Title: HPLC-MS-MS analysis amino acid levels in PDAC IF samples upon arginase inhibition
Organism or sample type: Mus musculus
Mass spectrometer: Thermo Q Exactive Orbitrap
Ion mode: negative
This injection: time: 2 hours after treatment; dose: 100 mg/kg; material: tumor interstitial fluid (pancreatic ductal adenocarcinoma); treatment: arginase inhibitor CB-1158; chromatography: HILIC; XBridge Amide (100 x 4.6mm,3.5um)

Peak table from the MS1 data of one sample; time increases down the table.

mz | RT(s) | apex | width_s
452.2788 | 355 | 8.1e5 | 6
178.0671 | 355 | 4.7e5 | 17
353.2338 | 355 | 4.1e5 | 9
369.2289 | 355 | 4.0e5 | 19
157.0871 | 355 | 3.9e5 | 16
198.1137 | 355 | 3.1e5 | 11
371.1574 | 355 | 2.9e5 | 13
304.0789 | 355 | 1.8e5 | 11
385.2003 | 355 | 1.3e5 | 7
179.0352 | 355 | 9.9e4 | 11
211.0726 | 355 | 5.5e4 | 11
345.1561 | 355 | 5.5e4 | 7
401.3110 | 355 | 4.1e4 | 23
351.2185 | 355 | 4.1e4 | 10
415.1407 | 355 | 4.0e4 | 7
200.0026 | 355 | 3.7e4 | 13
179.0650 | 355 | 3.6e4 | 16
186.0729 | 355 | 3.4e4 | 10
99.0451 | 355 | 3.2e4 | 38
180.0380 | 355 | 2.9e4 | 19
277.0441 | 355 | 2.7e4 | 9
159.9925 | 355 | 2.5e4 | 37
271.2280 | 355 | 2.5e4 | 24
299.2596 | 355 | 2.5e4 | 20
94.9906 | 355 | 2.4e4 | 35
284.0887 | 355 | 2.4e4 | 9
228.2052 | 355 | 2.4e4 | 37
228.1605 | 356 | 7.7e4 | 11
365.2471 | 356 | 6.9e4 | 9
417.3519 | 356 | 4.0e4 | 42
182.0461 | 356 | 2.9e4 | 38
140.9721 | 356 | 2.5e4 | 16
391.2976 | 356 | 2.2e4 | 17
393.2783 | 357 | 6.8e5 | 9
229.1445 | 357 | 1.2e5 | 11
295.0459 | 357 | 1.1e5 | 10
151.0402 | 357 | 8.8e4 | 20
111.0510 | 357 | 8.8e4 | 12
265.1479 | 357 | 8.6e4 | 6
473.2184 | 357 | 5.4e4 | 7
119.9471 | 357 | 5.1e4 | 33
395.0975 | 357 | 3.6e4 | 9
327.2334 | 357 | 3.0e4 | 19
150.0562 | 357 | 2.9e4 | 33
231.1239 | 357 | 2.8e4 | 6
357.1416 | 359 | 3.7e5 | 14
111.0154 | 359 | 3.4e5 | 9
285.0365 | 359 | 1.8e5 | 14
110.9881 | 359 | 1.4e5 | 13
353.1109 | 359 | 1.3e5 | 9
185.0818 | 359 | 1.0e5 | 19
309.2075 | 359 | 9.4e4 | 14
213.8260 | 359 | 8.7e4 | 22
125.9002 | 359 | 6.6e4 | 29
215.8249 | 359 | 5.7e4 | 20
113.0356 | 359 | 5.5e4 | 10
111.0128 | 359 | 5.4e4 | 10
235.9970 | 359 | 3.9e4 | 10
193.0232 | 360 | 2.7e5 | 12
208.9966 | 360 | 2.1e5 | 12
297.2073 | 360 | 7.8e4 | 12
269.0094 | 360 | 6.5e4 | 9
148.9938 | 360 | 6.2e4 | 12
89.0375 | 360 | 3.3e4 | 42
66.0116 | 360 | 2.5e4 | 33
112.0171 | 362 | 3.6e5 | 12
146.9968 | 362 | 2.0e5 | 12
184.9527 | 362 | 8.4e4 | 10
168.9788 | 362 | 7.3e4 | 10
245.0296 | 362 | 4.5e4 | 6
124.9993 | 362 | 4.4e4 | 42
91.0555 | 362 | 4.3e4 | 10
80.8976 | 362 | 3.9e4 | 10
307.0854 | 362 | 3.8e4 | 9
78.9002 | 362 | 3.8e4 | 7
254.9156 | 362 | 2.2e4 | 6
111.0168 | 363 | 4.3e5 | 9
111.0161 | 363 | 3.9e5 | 10
190.9464 | 363 | 2.7e5 | 9
192.9443 | 363 | 2.6e5 | 9
111.0629 | 363 | 1.8e5 | 12
111.0523 | 363 | 1.6e5 | 9
169.8498 | 363 | 1.5e5 | 17
111.0253 | 363 | 1.3e5 | 13
111.0333 | 363 | 1.1e5 | 7
154.8494 | 363 | 1.0e5 | 12
152.8515 | 363 | 8.5e4 | 12
156.9979 | 363 | 8.2e4 | 27
211.8272 | 363 | 6.9e4 | 20
111.1427 | 363 | 6.2e4 | 10
273.0532 | 363 | 5.2e4 | 6
305.0878 | 363 | 4.9e4 | 13
254.9224 | 363 | 4.6e4 | 9
186.1138 | 363 | 4.5e4 | 42
156.8468 | 363 | 3.7e4 | 9
212.9283 | 363 | 2.7e4 | 6
110.0360 | 363 | 2.2e4 | 14
110.9764 | 365 | 1.5e5 | 12
101.0608 | 365 | 1.3e5 | 14
228.9540 | 365 | 1.2e5 | 9
